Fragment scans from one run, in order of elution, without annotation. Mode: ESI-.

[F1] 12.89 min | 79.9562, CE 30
<mz_array>79.956</mz_array>
<intensity_array>100</intensity_array>

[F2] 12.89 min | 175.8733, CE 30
<mz_array>79.956 80.964 95.916 96.915 112.936</mz_array>
<intensity_array>4 2 100 1 1</intensity_array>

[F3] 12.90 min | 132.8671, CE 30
<mz_array>61.885 68.995 90.008 106.040 112.984 115.003 115.920 132.867</mz_array>
<intensity_array>3 96 5 4 29 5 48 100</intensity_array>

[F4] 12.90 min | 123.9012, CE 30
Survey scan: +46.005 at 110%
<mz_array>65.997 67.024 79.956 94.980 96.019 96.959 103.097 123.901</mz_array>
<intensity_array>7 3 13 15 36 26 3 100</intensity_array>

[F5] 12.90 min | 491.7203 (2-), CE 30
<mz_array>68.552 69.989 79.956 82.905 97.763 143.901 145.896 165.047 202.966 235.102 353.551 432.061 494.497 660.427</mz_array>
<intensity_array>2 2 100 2 2 47 4 3 2 5 3 3 2 4</intensity_array>

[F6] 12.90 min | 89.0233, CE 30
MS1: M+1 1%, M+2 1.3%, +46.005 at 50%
<mz_array>52.816 62.984 80.701 82.007 89.023</mz_array>
<intensity_array>4 4 5 4 100</intensity_array>

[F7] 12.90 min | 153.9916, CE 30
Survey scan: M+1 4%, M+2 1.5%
<mz_array>50.978 66.009 73.105 80.964 83.991 85.003 87.999 96.959 102.030 103.995 127.025 153.992</mz_array>
<intensity_array>3 7 3 7 3 47 100 13 4 4 69 89</intensity_array>

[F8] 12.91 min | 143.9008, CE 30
<mz_array>79.956 80.964 80.995 143.900</mz_array>
<intensity_array>100 3 2 3</intensity_array>

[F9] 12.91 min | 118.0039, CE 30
<mz_array>66.009 100.925 118.004</mz_array>
<intensity_array>100 7 15</intensity_array>

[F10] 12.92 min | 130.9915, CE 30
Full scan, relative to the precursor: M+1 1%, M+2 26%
<mz_array>61.987 65.997 77.013 79.044 87.044 89.013 92.008 99.868 115.920 130.992</mz_array>
<intensity_array>100 2 1 1 2 2 1 1 2 2</intensity_array>

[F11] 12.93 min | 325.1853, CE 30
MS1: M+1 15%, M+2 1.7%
<mz_array>165.085 183.013 185.188 201.131 325.186</mz_array>
<intensity_array>11 24 6 6 100</intensity_array>

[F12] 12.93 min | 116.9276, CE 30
<mz_array>66.009 73.028 90.009 99.925 100.925 116.928</mz_array>
<intensity_array>16 1 3 24 3 100</intensity_array>

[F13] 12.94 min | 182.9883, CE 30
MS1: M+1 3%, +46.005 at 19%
<mz_array>68.995 112.985</mz_array>
<intensity_array>62 100</intensity_array>

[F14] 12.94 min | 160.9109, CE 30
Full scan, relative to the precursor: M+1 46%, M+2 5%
<mz_array>53.922 61.987 66.009 79.956 90.009 105.086 115.920 116.920 116.928 117.918 118.015 123.902 125.899 133.014 134.036 134.046 160.911</mz_array>
<intensity_array>1 3 30 2 13 1 89 13 8 10 46 7 18 2 3 9 100</intensity_array>

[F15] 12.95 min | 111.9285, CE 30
<mz_array>63.961 68.995 79.956 95.951 111.929</mz_array>
<intensity_array>16 100 72 11 15</intensity_array>

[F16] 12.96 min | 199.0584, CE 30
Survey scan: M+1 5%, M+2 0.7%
<mz_array>57.974 61.987 66.025 68.018 91.948 118.003 133.917 165.026 165.075</mz_array>
<intensity_array>5 100 2 2 2 3 2 2 5</intensity_array>

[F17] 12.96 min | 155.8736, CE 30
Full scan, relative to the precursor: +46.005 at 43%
<mz_array>57.974 61.893 66.008 77.005 79.956 80.964 85.003 93.001 96.959 108.990 113.925 123.934 155.874</mz_array>
<intensity_array>100 3 15 28 6 48 37 7 7 16 12 4 91</intensity_array>

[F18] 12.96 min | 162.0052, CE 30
<mz_array>61.987 66.009 79.956 112.150 115.920 116.920 118.015 118.992 125.899 127.897 135.031</mz_array>
<intensity_array>9 51 2 1 100 7 78 6 3 2 1</intensity_array>

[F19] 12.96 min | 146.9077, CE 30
<mz_array>57.974 61.987 79.956 80.964 81.952 146.908</mz_array>
<intensity_array>9 100 3 3 2 5</intensity_array>

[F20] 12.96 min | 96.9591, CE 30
<mz_array>79.956 92.627 96.959</mz_array>
<intensity_array>6 1 100</intensity_array>

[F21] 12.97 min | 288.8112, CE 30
<mz_array>112.936 121.914 144.910 165.060 165.085 165.135 208.853 266.201</mz_array>
<intensity_array>100 4 4 4 7 5 19 4</intensity_array>

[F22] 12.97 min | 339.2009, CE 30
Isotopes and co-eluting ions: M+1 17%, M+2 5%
<mz_array>59.959 105.146 165.084 183.012 191.873 252.787 339.202</mz_array>
<intensity_array>4 5 12 11 5 6 100</intensity_array>

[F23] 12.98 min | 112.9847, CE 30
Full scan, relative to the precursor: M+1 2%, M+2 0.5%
<mz_array>68.995 79.956 81.952 95.951 112.985</mz_array>
<intensity_array>100 3 1 8 3</intensity_array>

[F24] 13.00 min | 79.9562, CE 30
<mz_array>79.956</mz_array>
<intensity_array>100</intensity_array>

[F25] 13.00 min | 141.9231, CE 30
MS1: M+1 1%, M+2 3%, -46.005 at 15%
<mz_array>99.925 100.925 109.933 141.923</mz_array>
<intensity_array>100 6 13 6</intensity_array>

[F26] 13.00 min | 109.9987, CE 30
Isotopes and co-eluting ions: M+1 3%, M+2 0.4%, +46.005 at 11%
<mz_array>63.974 66.008 102.104 104.889 109.999</mz_array>
<intensity_array>2 2 2 2 100</intensity_array>

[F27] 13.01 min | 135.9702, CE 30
<mz_array>65.013 66.009 80.964 88.000 93.020 109.941 110.945 135.970</mz_array>
<intensity_array>4 3 3 3 3 100 1 14</intensity_array>

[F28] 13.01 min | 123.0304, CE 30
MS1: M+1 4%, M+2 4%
<mz_array>65.997 79.956 87.983 94.980 96.019 123.031</mz_array>
<intensity_array>5 19 4 9 100 5</intensity_array>

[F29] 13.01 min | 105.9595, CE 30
<mz_array>55.044 65.013 105.960</mz_array>
<intensity_array>2 9 100</intensity_array>

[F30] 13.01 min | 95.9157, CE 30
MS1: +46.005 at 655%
<mz_array>79.956 95.916</mz_array>
<intensity_array>7 100</intensity_array>

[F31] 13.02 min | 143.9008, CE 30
<mz_array>79.956 80.964 80.995 143.901</mz_array>
<intensity_array>100 3 2 3</intensity_array>

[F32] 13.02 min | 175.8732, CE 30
<mz_array>79.956 80.964 95.916 175.874</mz_array>
<intensity_array>4 2 100 1</intensity_array>

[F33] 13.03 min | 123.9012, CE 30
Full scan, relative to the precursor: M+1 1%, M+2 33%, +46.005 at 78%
<mz_array>65.997 79.956 94.980 96.019 96.959 123.901</mz_array>
<intensity_array>5 14 15 30 22 100</intensity_array>

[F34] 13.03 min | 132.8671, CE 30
<mz_array>65.997 68.995 71.012 77.013 79.956 90.008 100.932 106.004 106.040 111.968 112.985 115.002 115.920 132.867</mz_array>
<intensity_array>4 87 3 3 3 12 3 4 4 3 26 6 37 100</intensity_array>

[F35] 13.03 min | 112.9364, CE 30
<mz_array>68.995 79.956 95.951 112.936</mz_array>
<intensity_array>100 2 7 2</intensity_array>

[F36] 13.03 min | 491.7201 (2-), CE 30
<mz_array>76.876 79.956 106.703 143.901 145.151 145.897 165.093 165.144 201.969 235.102 255.234 255.347 255.540 299.290</mz_array>
<intensity_array>1 100 1 47 1 2 2 1 1 5 1 1 1 1</intensity_array>

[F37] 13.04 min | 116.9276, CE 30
<mz_array>66.009 90.009 99.925 100.925 116.928</mz_array>
<intensity_array>15 3 27 3 100</intensity_array>

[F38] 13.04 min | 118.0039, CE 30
<mz_array>66.009 100.925 118.004</mz_array>
<intensity_array>100 6 13</intensity_array>

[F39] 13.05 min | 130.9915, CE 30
<mz_array>61.987 65.997 77.013 79.102 87.044 107.133 115.919 130.992</mz_array>
<intensity_array>100 2 2 1 2 1 2 4</intensity_array>

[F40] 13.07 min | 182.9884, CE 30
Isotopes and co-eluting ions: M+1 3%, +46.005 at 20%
<mz_array>68.995 112.985</mz_array>
<intensity_array>55 100</intensity_array>

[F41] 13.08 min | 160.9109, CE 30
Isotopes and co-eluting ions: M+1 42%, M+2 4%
<mz_array>61.987 66.009 86.993 90.009 91.012 96.959 115.920 116.920 116.928 117.918 118.015 123.901 125.899 129.135 133.015 134.046 160.911</mz_array>
<intensity_array>2 32 2 12 2 2 96 11 13 14 45 8 22 1 2 7 100</intensity_array>

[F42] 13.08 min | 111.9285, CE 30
<mz_array>63.961 68.995 79.956 95.951 111.929</mz_array>
<intensity_array>19 100 69 11 18</intensity_array>

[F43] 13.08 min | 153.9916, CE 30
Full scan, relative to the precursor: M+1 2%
<mz_array>66.009 68.994 80.964 85.003 87.999 96.959 97.934 103.994 127.025 153.992</mz_array>
<intensity_array>12 4 6 54 100 6 3 5 72 82</intensity_array>

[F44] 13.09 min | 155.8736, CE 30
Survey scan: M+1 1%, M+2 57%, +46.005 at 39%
<mz_array>57.974 66.008 77.006 79.956 80.964 85.003 86.024 93.000 96.959 108.990 113.925 155.874</mz_array>
<intensity_array>100 12 20 11 42 29 3 9 4 11 6 81</intensity_array>

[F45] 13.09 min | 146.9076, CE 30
<mz_array>57.974 61.987 79.956 80.964 81.952 146.908</mz_array>
<intensity_array>10 100 2 4 2 6</intensity_array>

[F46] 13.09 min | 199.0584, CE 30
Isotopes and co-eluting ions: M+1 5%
<mz_array>57.974 61.987 165.093 165.119 191.923</mz_array>
<intensity_array>2 100 3 2 2</intensity_array>

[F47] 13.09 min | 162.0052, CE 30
<mz_array>61.987 66.009 79.956 113.107 115.920 116.920 118.015 118.992 119.019 125.899 127.897</mz_array>
<intensity_array>11 48 1 1 100 9 65 6 2 1 2</intensity_array>

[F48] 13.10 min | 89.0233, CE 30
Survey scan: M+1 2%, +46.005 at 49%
<mz_array>57.489 59.040 60.378 68.998 72.392 80.613 89.023</mz_array>
<intensity_array>4 4 5 4 4 4 100</intensity_array>

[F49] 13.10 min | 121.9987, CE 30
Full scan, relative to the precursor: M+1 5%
<mz_array>61.987 64.005 71.019 79.956 96.019</mz_array>
<intensity_array>29 7 6 41 100</intensity_array>

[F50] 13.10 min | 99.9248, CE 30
<mz_array>70.045 96.684 99.925</mz_array>
<intensity_array>1 1 100</intensity_array>

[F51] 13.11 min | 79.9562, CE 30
<mz_array>79.956</mz_array>
<intensity_array>100</intensity_array>

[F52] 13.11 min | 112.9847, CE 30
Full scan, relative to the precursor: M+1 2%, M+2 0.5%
<mz_array>68.995 79.956 95.951 112.985</mz_array>
<intensity_array>100 2 8 3</intensity_array>

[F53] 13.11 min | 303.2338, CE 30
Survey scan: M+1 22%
<mz_array>155.960 165.040 165.093 165.142</mz_array>
<intensity_array>62 82 100 62</intensity_array>

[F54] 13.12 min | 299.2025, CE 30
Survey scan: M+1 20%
<mz_array>51.902 55.595 62.515 165.086 192.032</mz_array>
<intensity_array>34 43 42 100 53</intensity_array>

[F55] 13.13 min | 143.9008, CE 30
<mz_array>79.956 80.964 80.995 143.901</mz_array>
<intensity_array>100 3 2 3</intensity_array>

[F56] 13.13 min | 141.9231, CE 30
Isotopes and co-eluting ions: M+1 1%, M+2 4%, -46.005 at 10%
<mz_array>99.925 100.925 109.933 141.923</mz_array>
<intensity_array>100 7 14 7</intensity_array>

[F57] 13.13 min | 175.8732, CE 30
<mz_array>79.956 95.916 96.915</mz_array>
<intensity_array>5 100 1</intensity_array>

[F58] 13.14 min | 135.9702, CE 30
<mz_array>65.013 65.997 66.008 80.964 87.999 93.020 105.960 109.051 109.941 109.998 135.970</mz_array>
<intensity_array>7 3 5 5 4 10 1 2 100 1 27</intensity_array>

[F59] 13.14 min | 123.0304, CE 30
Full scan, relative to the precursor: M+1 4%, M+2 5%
<mz_array>64.005 65.997 69.041 79.956 87.862 94.980 96.019 123.029</mz_array>
<intensity_array>5 5 4 7 4 8 100 4</intensity_array>

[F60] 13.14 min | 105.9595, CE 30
<mz_array>65.013 66.923 105.960</mz_array>
<intensity_array>10 2 100</intensity_array>

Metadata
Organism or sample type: Homo sapiens
Mass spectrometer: Thermo Q Exactive Orbitrap
Preparation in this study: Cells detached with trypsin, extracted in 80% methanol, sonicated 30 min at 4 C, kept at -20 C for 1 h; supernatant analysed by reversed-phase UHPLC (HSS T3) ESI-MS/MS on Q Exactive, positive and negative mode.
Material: cultured cells
Method: negative mode, reversed phase
Time: 24 h
Strain: 5637 bladder cancer cell line
This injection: sample source: T24 cells
Study: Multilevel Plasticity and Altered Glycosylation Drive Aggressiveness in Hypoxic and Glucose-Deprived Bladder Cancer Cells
